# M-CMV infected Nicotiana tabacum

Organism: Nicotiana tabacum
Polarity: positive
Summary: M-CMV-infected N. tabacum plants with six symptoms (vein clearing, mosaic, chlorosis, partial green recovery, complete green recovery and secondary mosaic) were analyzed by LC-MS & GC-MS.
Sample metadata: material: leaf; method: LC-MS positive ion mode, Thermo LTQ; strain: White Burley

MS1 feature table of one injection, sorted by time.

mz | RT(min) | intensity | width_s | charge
459.1 | 0.54 | 3.4e4 | 5 | -
364.3 | 0.54 | 3.4e4 | 5 | -
252.8 | 0.54 | 3.2e4 | 6 | -
286.4 | 0.54 | 2.7e4 | 3 | -
559.1 | 0.54 | 2.7e4 | 4 | -
432.1 | 0.54 | 2.4e4 | 2 | -
515.9 | 0.54 | 2.2e4 | 5 | -
645.0 | 0.54 | 2.2e4 | 4 | -
603.7 | 0.54 | 2.0e4 | 3 | -
474.1 | 0.54 | 1.9e4 | 5 | -
373.0 | 0.54 | 1.8e4 | 3 | -
602.5 | 0.54 | 1.7e4 | 4 | -
773.7 | 0.54 | 1.7e4 | 4 | -
395.5 | 0.54 | 1.6e4 | 3 | -
606.4 | 0.54 | 1.6e4 | 4 | -
523.6 | 0.54 | 1.5e4 | 5 | -
615.0 | 0.54 | 1.5e4 | 4 | 1
847.4 | 0.54 | 1.5e4 | 3 | 1
684.4 | 0.54 | 1.5e4 | 2 | 1
571.7 | 0.54 | 1.5e4 | 3 | -
265.9 | 0.54 | 1.5e4 | 3 | -
982.8 | 0.54 | 1.5e4 | 3 | -
765.9 | 0.54 | 1.5e4 | 3 | -
701.7 | 0.54 | 1.4e4 | 5 | -
462.1 | 0.54 | 1.4e4 | 5 | -
414.6 | 0.54 | 1.4e4 | 2 | -
541.0 | 0.54 | 1.4e4 | 4 | -
509.9 | 0.54 | 1.3e4 | 4 | -
521.6 | 0.54 | 1.3e4 | 3 | -
776.3 | 0.54 | 1.3e4 | 3 | -
858.8 | 0.54 | 1.3e4 | 4 | -
428.2 | 0.54 | 1.2e4 | 5 | -
759.0 | 0.54 | 1.2e4 | 6 | -
841.0 | 0.54 | 1.2e4 | 3 | -
713.2 | 0.54 | 1.2e4 | 5 | -
639.2 | 0.54 | 1.1e4 | 3 | -
419.3 | 0.54 | 1.1e4 | 4 | -
263.9 | 0.54 | 3.0e4 | 4 | -
475.7 | 0.54 | 2.4e4 | 3 | 1
431.2 | 0.54 | 2.1e4 | 2 | -
362.3 | 0.54 | 2.1e4 | 5 | -
274.9 | 0.54 | 1.8e4 | 4 | -
492.9 | 0.54 | 1.7e4 | 3 | -
142.3 | 0.54 | 1.6e4 | 4 | -
699.7 | 0.54 | 1.4e4 | 4 | -
365.7 | 0.54 | 1.4e4 | 4 | -
580.3 | 0.54 | 1.4e4 | 5 | -
919.0 | 0.54 | 1.3e4 | 5 | -
601.2 | 0.54 | 1.3e4 | 6 | -
480.6 | 0.54 | 1.2e4 | 5 | -
707.8 | 0.54 | 1.2e4 | 2 | -
631.7 | 0.54 | 1.2e4 | 4 | -
911.0 | 0.54 | 1.2e4 | 4 | -
260.1 | 0.54 | 1.2e4 | 5 | -
648.2 | 0.54 | 1.1e4 | 4 | -
625.1 | 0.54 | 1.1e4 | 3 | -
142.9 | 0.55 | 5.4e4 | 5 | -
216.9 | 0.55 | 5.1e4 | 5 | -
134.1 | 0.55 | 5.0e4 | 4 | -
183.9 | 0.55 | 4.3e4 | 5 | -
400.6 | 0.55 | 3.4e4 | 4 | -
251.9 | 0.55 | 3.4e4 | 3 | -
238.7 | 0.55 | 3.0e4 | 3 | -
445.1 | 0.55 | 2.7e4 | 5 | -
518.0 | 0.55 | 2.6e4 | 3 | -
674.1 | 0.55 | 2.6e4 | 2 | -
402.6 | 0.55 | 2.5e4 | 5 | -
574.1 | 0.55 | 2.4e4 | 5 | -
212.8 | 0.55 | 2.4e4 | 2 | -
742.9 | 0.55 | 2.3e4 | 5 | -
503.4 | 0.55 | 2.3e4 | 4 | -
891.9 | 0.55 | 2.2e4 | 3 | -
682.0 | 0.55 | 2.1e4 | 4 | -
530.1 | 0.55 | 2.0e4 | 4 | -
197.1 | 0.55 | 2.0e4 | 3 | -
474.8 | 0.55 | 2.0e4 | 4 | -
495.1 | 0.55 | 2.0e4 | 3 | -
461.2 | 0.55 | 2.0e4 | 5 | -
676.8 | 0.55 | 1.9e4 | 2 | -
818.9 | 0.55 | 1.9e4 | 5 | -
305.8 | 0.55 | 1.8e4 | 3 | -
672.9 | 0.55 | 1.8e4 | 3 | -
427.0 | 0.55 | 1.8e4 | 5 | -
493.8 | 0.55 | 1.8e4 | 3 | -
361.4 | 0.55 | 1.8e4 | 2 | -
432.8 | 0.55 | 1.8e4 | 4 | -
784.3 | 0.55 | 1.8e4 | 3 | -
273.8 | 0.55 | 1.7e4 | 3 | -
332.7 | 0.55 | 1.7e4 | 4 | -
710.2 | 0.55 | 1.7e4 | 3 | 1
525.8 | 0.55 | 1.6e4 | 4 | -
703.6 | 0.55 | 1.6e4 | 3 | -
617.8 | 0.55 | 1.6e4 | 4 | -
759.8 | 0.55 | 1.4e4 | 2 | -
418.7 | 0.55 | 1.4e4 | 3 | -
728.9 | 0.55 | 1.4e4 | 3 | -
733.1 | 0.55 | 1.3e4 | 6 | -
687.4 | 0.55 | 1.3e4 | 4 | -
544.1 | 0.55 | 1.2e4 | 5 | -
695.6 | 0.55 | 1.2e4 | 3 | -
483.4 | 0.55 | 1.2e4 | 2 | -
857.8 | 0.55 | 1.2e4 | 7 | -
978.0 | 0.55 | 1.2e4 | 5 | -
822.8 | 0.55 | 1.2e4 | 6 | -
596.4 | 0.55 | 1.2e4 | 7 | -
807.2 | 0.55 | 1.1e4 | 3 | -
437.9 | 0.55 | 1.1e4 | 4 | -
680.3 | 0.55 | 1.1e4 | 3 | -
413.3 | 0.55 | 1.1e4 | 5 | -
482.8 | 0.55 | 1.1e4 | 3 | -
264.9 | 0.56 | 4.3e4 | 4 | -
443.1 | 0.56 | 3.9e4 | 4 | -
286.9 | 0.56 | 3.7e4 | 5 | -
160.0 | 0.56 | 3.7e4 | 4 | -
346.7 | 0.56 | 3.6e4 | 5 | -
514.1 | 0.56 | 3.5e4 | 2 | -
557.0 | 0.56 | 3.1e4 | 2 | -
176.0 | 0.56 | 3.1e4 | 4 | -
203.0 | 0.56 | 3.0e4 | 4 | -
364.7 | 0.56 | 2.9e4 | 3 | -
254.6 | 0.56 | 2.8e4 | 2 | -
529.0 | 0.56 | 2.7e4 | 5 | -
260.9 | 0.56 | 2.6e4 | 5 | -
415.0 | 0.56 | 2.5e4 | 4 | -
262.1 | 0.56 | 2.3e4 | 6 | -
545.8 | 0.56 | 2.1e4 | 3 | 1
306.6 | 0.56 | 2.1e4 | 5 | -
571.0 | 0.56 | 2.1e4 | 2 | -
516.9 | 0.56 | 2.1e4 | 5 | -
545.0 | 0.56 | 2.0e4 | 5 | -
447.0 | 0.56 | 2.0e4 | 3 | -
489.2 | 0.56 | 1.9e4 | 4 | -
267.0 | 0.56 | 1.9e4 | 3 | -
363.1 | 0.56 | 1.9e4 | 2 | -
486.9 | 0.56 | 1.9e4 | 3 | -
430.0 | 0.56 | 1.8e4 | 5 | -
494.5 | 0.56 | 1.8e4 | 2 | -
949.5 | 0.56 | 1.6e4 | 3 | -
237.9 | 0.56 | 1.6e4 | 5 | -
816.9 | 0.56 | 1.6e4 | 3 | -
716.0 | 0.56 | 1.5e4 | 4 | -
973.8 | 0.56 | 1.5e4 | 3 | -
502.0 | 0.56 | 1.4e4 | 4 | -
778.8 | 0.56 | 1.4e4 | 5 | -
659.9 | 0.56 | 1.4e4 | 2 | -
451.9 | 0.56 | 1.4e4 | 2 | -
403.7 | 0.56 | 1.4e4 | 5 | -
333.7 | 0.56 | 1.4e4 | 4 | -
798.3 | 0.56 | 1.4e4 | 2 | -
668.3 | 0.56 | 1.4e4 | 3 | -
664.6 | 0.56 | 1.3e4 | 6 | -
268.0 | 0.56 | 1.2e4 | 5 | -
787.0 | 0.56 | 1.2e4 | 3 | -
243.0 | 0.56 | 1.2e4 | 4 | -
334.9 | 0.56 | 1.2e4 | 4 | -
693.2 | 0.56 | 1.2e4 | 4 | -
485.6 | 0.56 | 1.2e4 | 4 | -
736.0 | 0.56 | 1.2e4 | 7 | -
330.9 | 0.56 | 1.1e4 | 3 | -
248.1 | 0.56 | 5.0e4 | 4 | -
177.0 | 0.56 | 4.8e4 | 5 | -
363.7 | 0.56 | 3.0e4 | 3 | -
183.0 | 0.56 | 2.9e4 | 4 | -
444.1 | 0.56 | 2.4e4 | 5 | -
206.0 | 0.56 | 2.3e4 | 5 | -
212.2 | 0.56 | 2.3e4 | 3 | -
904.0 | 0.56 | 2.1e4 | 2 | -
939.8 | 0.56 | 2.0e4 | 2 | -
186.2 | 0.56 | 2.0e4 | 3 | -
231.0 | 0.56 | 1.9e4 | 5 | -
689.1 | 0.56 | 1.8e4 | 5 | -
739.9 | 0.56 | 1.7e4 | 5 | -
686.7 | 0.56 | 1.6e4 | 3 | -
706.7 | 0.56 | 1.4e4 | 5 | -
524.3 | 0.56 | 1.3e4 | 3 | -
985.9 | 0.56 | 1.3e4 | 3 | -
802.3 | 0.56 | 1.2e4 | 5 | -
538.7 | 0.56 | 1.2e4 | 4 | -
859.9 | 0.56 | 1.2e4 | 3 | -
539.7 | 0.56 | 1.1e4 | 3 | -
192.9 | 0.57 | 4.4e4 | 5 | -
646.2 | 0.57 | 2.8e4 | 2 | -
347.6 | 0.57 | 2.2e4 | 2 | -
532.2 | 0.57 | 2.0e4 | 2 | -
446.2 | 0.57 | 1.9e4 | 4 | -
538.1 | 0.57 | 1.8e4 | 4 | -
849.0 | 0.57 | 1.8e4 | 3 | -
349.5 | 0.57 | 1.6e4 | 5 | -
689.8 | 0.57 | 1.6e4 | 2 | -
632.1 | 0.57 | 1.6e4 | 3 | -
568.6 | 0.57 | 1.5e4 | 3 | -
931.0 | 0.57 | 1.5e4 | 3 | 1
653.5 | 0.57 | 1.4e4 | 3 | -
620.0 | 0.57 | 1.4e4 | 3 | -
697.8 | 0.57 | 1.3e4 | 5 | -
945.8 | 0.57 | 1.2e4 | 2 | -
730.8 | 0.57 | 1.2e4 | 6 | -
789.3 | 0.57 | 1.2e4 | 4 | -
757.6 | 0.57 | 1.2e4 | 2 | -
643.1 | 0.57 | 1.2e4 | 5 | -
725.1 | 0.57 | 1.2e4 | 2 | -
755.5 | 0.57 | 1.2e4 | 4 | -
750.3 | 0.57 | 1.2e4 | 4 | -
761.1 | 0.57 | 1.1e4 | 3 | -
305.0 | 0.58 | 2.9e4 | 4 | -
589.0 | 0.58 | 1.9e4 | 5 | -
804.8 | 0.58 | 1.8e4 | 5 | -
702.9 | 0.58 | 1.8e4 | 2 | -
644.0 | 0.58 | 1.6e4 | 6 | -
425.0 | 0.58 | 1.4e4 | 4 | -
289.1 | 0.58 | 1.3e4 | 2 | -
583.1 | 0.58 | 1.1e4 | 5 | -
765.0 | 0.58 | 1.1e4 | 6 | -
268.7 | 0.58 | 1.1e4 | 2 | -
164.3 | 0.58 | 4.8e4 | 3 | -
255.3 | 0.58 | 1.8e4 | 4 | -
418.5 | 0.58 | 1.3e4 | 2 | -
288.0 | 0.58 | 1.1e4 | 3 | -
317.3 | 0.59 | 3.8e4 | 4 | -
186.9 | 0.59 | 3.2e4 | 3 | -
350.9 | 0.59 | 2.4e4 | 4 | -
284.9 | 0.59 | 2.2e4 | 3 | -
567.0 | 0.59 | 2.1e4 | 2 | -
553.0 | 0.59 | 1.9e4 | 3 | -
201.1 | 0.59 | 1.7e4 | 6 | -
300.9 | 0.59 | 1.4e4 | 3 | -
652.0 | 0.59 | 1.4e4 | 3 | -
455.0 | 0.59 | 1.4e4 | 2 | -
430.4 | 0.59 | 1.3e4 | 3 | -
450.9 | 0.60 | 3.5e4 | 3 | 1
534.8 | 0.60 | 3.5e4 | 2 | -
520.8 | 0.60 | 3.0e4 | 2 | 1
172.9 | 0.60 | 2.5e4 | 3 | -
298.8 | 0.60 | 2.5e4 | 3 | -
434.9 | 0.60 | 2.3e4 | 3 | -
650.7 | 0.60 | 2.3e4 | 3 | -
367.0 | 0.60 | 2.1e4 | 3 | 1
189.0 | 0.60 | 2.0e4 | 6 | -
604.7 | 0.60 | 1.9e4 | 3 | -
537.0 | 0.60 | 1.9e4 | 2 | -
437.0 | 0.60 | 1.5e4 | 2 | -
564.9 | 0.60 | 1.4e4 | 3 | -
300.1 | 0.60 | 1.4e4 | 3 | -
748.7 | 0.60 | 1.2e4 | 1 | -
940.5 | 0.60 | 1.2e4 | 4 | -
522.9 | 0.60 | 1.1e4 | 2 | -
518.8 | 0.61 | 5.9e4 | 2 | 1
337.0 | 0.61 | 5.8e4 | 2 | -
504.9 | 0.61 | 2.1e4 | 3 | -
620.8 | 0.61 | 2.1e4 | 4 | -
204.4 | 0.61 | 2.1e4 | 2 | -
688.7 | 0.61 | 2.0e4 | 7 | -
750.6 | 0.61 | 1.8e4 | 2 | -
686.9 | 0.61 | 1.7e4 | 3 | -
690.7 | 0.61 | 1.5e4 | 2 | -
757.0 | 0.61 | 1.5e4 | 2 | -
339.1 | 0.61 | 1.3e4 | 2 | -
735.0 | 0.61 | 1.2e4 | 7 | -
910.0 | 0.61 | 1.1e4 | 3 | -
606.8 | 0.61 | 1.1e4 | 2 | -
504.6 | 0.61 | 4.9e4 | 4 | -
572.7 | 0.61 | 4.9e4 | 2 | -
490.8 | 0.61 | 4.5e4 | 2 | -
656.6 | 0.61 | 4.3e4 | 2 | -
406.8 | 0.61 | 4.3e4 | 2 | -
420.9 | 0.61 | 4.2e4 | 3 | -
740.6 | 0.61 | 3.6e4 | 2 | -
658.7 | 0.61 | 3.0e4 | 2 | -
574.9 | 0.61 | 3.0e4 | 2 | 1
742.7 | 0.61 | 2.9e4 | 2 | -
824.7 | 0.61 | 2.2e4 | 2 | -
672.7 | 0.61 | 2.1e4 | 3 | -
674.9 | 0.61 | 1.5e4 | 3 | -
772.5 | 0.61 | 1.5e4 | 2 | -
770.6 | 0.61 | 1.4e4 | 6 | -
826.6 | 0.61 | 1.3e4 | 1 | -
726.0 | 0.61 | 1.2e4 | 4 | -
854.6 | 0.61 | 1.2e4 | 2 | -
978.6 | 0.61 | 1.2e4 | 3 | -
724.6 | 0.61 | 1.1e4 | 1 | -
908.8 | 0.61 | 1.1e4 | 4 | -
840.5 | 0.62 | 2.0e4 | 2 | -
762.2 | 0.62 | 1.7e4 | 2 | -
923.8 | 0.62 | 1.1e4 | 4 | -
828.6 | 0.62 | 1.1e4 | 3 | -
782.6 | 0.62 | 1.1e4 | 4 | -
964.4 | 0.63 | 4.9e4 | 2 | 1
880.5 | 0.63 | 3.8e4 | 2 | 1
442.9 | 0.63 | 3.8e4 | 2 | -
962.5 | 0.63 | 3.6e4 | 2 | -
630.7 | 0.63 | 3.6e4 | 2 | -
610.6 | 0.63 | 3.6e4 | 2 | -
510.9 | 0.63 | 3.4e4 | 2 | -
882.5 | 0.63 | 2.8e4 | 2 | -
780.6 | 0.63 | 2.6e4 | 2 | -
778.6 | 0.63 | 2.3e4 | 2 | 1
696.6 | 0.63 | 2.0e4 | 3 | -
670.7 | 0.63 | 1.9e4 | 3 | 1
837.8 | 0.63 | 1.9e4 | 2 | -
259.0 | 0.63 | 1.8e4 | 2 | -
836.8 | 0.63 | 1.8e4 | 2 | -
756.4 | 0.63 | 1.6e4 | 4 | -
361.0 | 0.63 | 1.5e4 | 2 | -
967.7 | 0.63 | 1.5e4 | 2 | -
762.7 | 0.63 | 1.3e4 | 4 | -
381.0 | 0.63 | 6.1e4 | 1 | -
376.2 | 0.63 | 6.0e4 | 3 | -
464.8 | 0.63 | 5.9e4 | 2 | -
716.6 | 0.63 | 5.7e4 | 2 | 1
548.8 | 0.63 | 5.3e4 | 2 | -
296.9 | 0.63 | 4.8e4 | 2 | -
191.0 | 0.63 | 4.6e4 | 3 | -
358.9 | 0.63 | 4.6e4 | 2 | -
275.0 | 0.63 | 4.5e4 | 2 | -
718.7 | 0.63 | 4.4e4 | 2 | -
632.7 | 0.63 | 4.3e4 | 2 | -
884.4 | 0.63 | 3.7e4 | 3 | 1
800.5 | 0.63 | 3.5e4 | 2 | -
802.5 | 0.63 | 3.2e4 | 1 | -
634.8 | 0.63 | 3.1e4 | 2 | -
694.6 | 0.63 | 3.1e4 | 3 | 1
550.8 | 0.63 | 2.9e4 | 4 | 1
383.0 | 0.63 | 2.4e4 | 2 | -
426.8 | 0.63 | 2.3e4 | 2 | -
968.6 | 0.63 | 2.1e4 | 2 | 1
921.5 | 0.63 | 2.0e4 | 2 | 1
757.6 | 0.63 | 1.8e4 | 2 | -
886.6 | 0.63 | 1.8e4 | 1 | 1
720.7 | 0.63 | 1.5e4 | 2 | -
924.6 | 0.63 | 1.3e4 | 2 | -
925.7 | 0.63 | 1.3e4 | 2 | -
747.8 | 0.63 | 1.2e4 | 2 | -
842.9 | 0.63 | 1.2e4 | 2 | -
215.1 | 0.63 | 1.1e4 | 2 | -
700.8 | 0.63 | 1.1e4 | 2 | -
213.0 | 0.64 | 5.0e4 | 3 | -
878.4 | 0.64 | 4.5e4 | 2 | -
784.7 | 0.64 | 3.6e4 | 2 | -
295.0 | 0.64 | 3.6e4 | 2 | -
618.8 | 0.64 | 3.6e4 | 2 | -
616.7 | 0.64 | 3.2e4 | 2 | -
786.6 | 0.64 | 2.7e4 | 2 | 1
868.5 | 0.64 | 2.7e4 | 2 | -
211.1 | 0.64 | 2.6e4 | 3 | -
716.8 | 0.64 | 2.6e4 | 3 | 1
870.6 | 0.64 | 2.4e4 | 2 | -
585.8 | 0.64 | 2.3e4 | 2 | 1
704.8 | 0.64 | 2.2e4 | 2 | -
669.5 | 0.64 | 2.2e4 | 3 | -
790.7 | 0.64 | 2.2e4 | 2 | 1
594.8 | 0.64 | 2.0e4 | 2 | 1
752.6 | 0.64 | 1.9e4 | 2 | -
612.7 | 0.64 | 1.9e4 | 2 | -
343.0 | 0.64 | 1.7e4 | 3 | 1
862.5 | 0.64 | 1.7e4 | 3 | -
753.5 | 0.64 | 1.6e4 | 2 | -
692.6 | 0.64 | 1.6e4 | 3 | -
997.5 | 0.64 | 1.6e4 | 2 | 1
668.7 | 0.64 | 1.4e4 | 4 | -
625.9 | 0.64 | 1.4e4 | 5 | -
584.9 | 0.64 | 1.3e4 | 3 | -
587.9 | 0.64 | 1.3e4 | 2 | -
866.4 | 0.64 | 1.3e4 | 2 | -
596.9 | 0.64 | 1.2e4 | 3 | -
706.9 | 0.64 | 1.2e4 | 2 | 1
941.1 | 0.64 | 1.2e4 | 3 | -
920.4 | 0.64 | 1.2e4 | 4 | -
904.4 | 0.64 | 1.2e4 | 3 | -
783.7 | 0.64 | 1.1e4 | 6 | -
960.5 | 0.64 | 1.1e4 | 2 | -
994.8 | 0.64 | 1.1e4 | 3 | 1
950.5 | 0.64 | 1.1e4 | 4 | -
952.5 | 0.64 | 1.1e4 | 2 | 1
722.7 | 0.64 | 1.1e4 | 2 | -
918.6 | 0.64 | 1.1e4 | 4 | -
182.0 | 0.65 | 5.7e4 | 2 | -
282.9 | 0.65 | 4.9e4 | 1 | -
281.0 | 0.65 | 4.7e4 | 1 | -
210.1 | 0.65 | 4.5e4 | 1 | -
223.1 | 0.65 | 4.1e4 | 1 | -
199.1 | 0.65 | 3.3e4 | 1 | -
144.1 | 0.65 | 3.0e4 | 2 | -
608.7 | 0.65 | 2.5e4 | 2 | -
177.2 | 0.65 | 2.3e4 | 1 | -
524.8 | 0.65 | 2.2e4 | 2 | -
325.4 | 0.65 | 2.0e4 | 2 | -
571.7 | 0.65 | 1.8e4 | 2 | -
160.1 | 0.65 | 1.7e4 | 3 | -
686.7 | 0.65 | 1.7e4 | 1 | -
930.4 | 0.65 | 1.6e4 | 1 | -
114.1 | 0.65 | 1.6e4 | 6 | -
772.9 | 0.65 | 1.4e4 | 2 | -
731.8 | 0.65 | 1.4e4 | 2 | -
578.4 | 0.65 | 1.4e4 | 4 | -
516.9 | 0.65 | 1.4e4 | 2 | -
607.6 | 0.65 | 1.3e4 | 2 | -
600.8 | 0.65 | 1.3e4 | 1 | -
236.0 | 0.65 | 1.3e4 | 2 | -
644.9 | 0.65 | 1.3e4 | 2 | -
622.8 | 0.65 | 1.3e4 | 3 | -
